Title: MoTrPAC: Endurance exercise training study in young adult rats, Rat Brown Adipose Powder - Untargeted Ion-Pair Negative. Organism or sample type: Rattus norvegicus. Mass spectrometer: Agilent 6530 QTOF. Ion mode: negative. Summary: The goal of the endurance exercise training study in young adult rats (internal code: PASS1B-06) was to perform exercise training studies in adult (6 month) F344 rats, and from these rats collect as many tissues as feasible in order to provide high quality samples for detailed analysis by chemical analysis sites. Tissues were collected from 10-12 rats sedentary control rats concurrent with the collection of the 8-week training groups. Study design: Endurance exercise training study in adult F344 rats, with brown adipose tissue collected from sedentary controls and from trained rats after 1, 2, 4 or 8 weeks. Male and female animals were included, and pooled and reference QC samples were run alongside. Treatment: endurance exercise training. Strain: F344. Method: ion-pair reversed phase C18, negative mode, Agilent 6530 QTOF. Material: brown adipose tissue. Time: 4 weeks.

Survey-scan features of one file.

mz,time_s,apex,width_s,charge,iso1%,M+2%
580.036,793,2.1e3,23,-,-,-
429.010,793,2.0e3,16,-,-,-
435.012,793,1.8e3,5,-,-,-
521.016,794,3.0e3,12,-,-,-
477.017,794,2.5e3,21,-,-,-
628.039,794,2.4e3,24,-,-,-
881.053,794,2.3e3,31,-,-,-
401.003,794,2.1e3,23,-,-,-
887.059,794,2.1e3,21,-,-,-
890.195,794,1.9e3,10,-,-,-
818.051,794,1.8e3,5,-,-,-
621.038,795,4.1e3,16,-,-,-
527.028,795,3.9e3,44,-,-,-
667.037,795,3.7e3,42,-,-,-
761.047,795,3.4e3,6,-,-,-
855.048,795,3.0e3,19,-,-,-
501.014,795,2.8e3,9,-,-,-
849.050,795,2.6e3,23,1,48,-
706.041,795,2.2e3,22,-,-,-
441.007,795,2.1e3,16,-,-,-
592.038,795,1.9e3,16,-,-,-
601.031,796,5.9e3,21,-,-,-
623.035,796,3.9e3,33,-,-,-
484.254,796,3.8e3,5,-,-,-
533.020,796,3.5e3,17,-,-,-
877.052,796,2.7e3,30,-,-,-
475.015,796,2.6e3,20,-,-,-
857.049,796,2.5e3,28,-,-,-
568.017,796,2.1e3,31,-,-,-
802.055,796,2.0e3,18,-,-,-
958.217,796,2.0e3,7,-,-,-
561.031,797,4.4e3,25,-,-,-
655.039,797,4.3e3,30,-,-,-
687.038,797,3.8e3,24,-,-,-
835.050,797,3.5e3,37,-,-,-
533.029,797,3.5e3,33,-,-,-
543.027,797,2.9e3,9,-,-,-
479.014,797,2.6e3,11,-,-,-
720.049,797,2.1e3,16,-,-,-
746.038,797,1.9e3,18,-,-,-
936.234,798,6.1e3,6,-,-,-
627.033,798,5.8e3,37,-,-,-
936.177,798,5.1e3,7,1,51,-
597.031,798,5.0e3,23,1,45,84
581.023,798,4.8e3,62,-,-,-
671.035,798,4.7e3,57,-,-,-
573.026,798,4.3e3,20,1,48,91
565.027,798,4.0e3,39,-,-,-
603.034,798,3.9e3,6,1,48,-
499.017,798,3.6e3,52,-,-,-
699.041,798,3.4e3,19,1,65,-
535.022,798,3.3e3,41,-,-,-
491.006,798,3.2e3,42,-,-,-
614.029,798,2.9e3,52,-,-,-
509.014,798,2.7e3,7,-,-,-
620.031,798,2.6e3,54,-,-,-
873.059,798,2.2e3,22,-,-,-
626.041,798,2.1e3,14,-,-,-
907.061,798,1.9e3,27,-,-,-
895.064,798,1.9e3,38,-,-,-
629.029,799,5.0e3,55,-,-,-
537.021,799,4.8e3,38,-,-,-
579.029,799,4.7e3,37,-,-,-
641.027,799,4.7e3,33,-,-,-
611.033,799,4.5e3,28,-,-,-
617.024,799,4.5e3,53,-,-,-
609.029,799,4.4e3,24,-,-,-
755.039,799,4.2e3,23,-,-,-
545.024,799,3.9e3,59,-,-,-
809.040,799,3.5e3,24,-,-,-
531.018,799,3.3e3,7,-,-,-
666.039,799,2.9e3,21,-,-,-
471.008,799,2.3e3,19,-,-,-
451.011,799,2.2e3,30,-,-,-
913.050,799,1.8e3,25,-,-,-
669.034,800,5.2e3,32,-,-,-
593.026,800,5.0e3,39,1,52,-
657.035,800,4.4e3,57,-,-,-
591.026,800,4.2e3,61,-,-,-
589.034,800,3.9e3,33,-,-,-
557.027,800,3.6e3,41,-,-,-
553.022,800,3.3e3,47,1,41,-
859.055,800,2.8e3,49,-,-,-
493.012,800,2.5e3,35,-,-,-
602.032,800,2.5e3,29,-,-,-
491.015,800,2.4e3,17,-,-,-
710.039,800,2.4e3,24,-,-,-
622.035,800,2.2e3,10,-,-,-
584.027,800,2.1e3,16,-,-,-
613.026,801,4.8e3,59,-,-,-
625.030,801,4.4e3,62,-,-,-
515.013,801,3.9e3,22,-,-,-
817.051,801,3.7e3,53,-,-,-
841.048,801,3.1e3,49,-,-,-
443.009,801,2.1e3,18,-,-,-
578.032,801,2.1e3,50,-,-,-
883.053,801,2.0e3,35,-,-,-
419.002,801,2.0e3,17,-,-,-
905.059,801,1.9e3,21,-,-,-
584.040,801,1.9e3,9,-,-,-
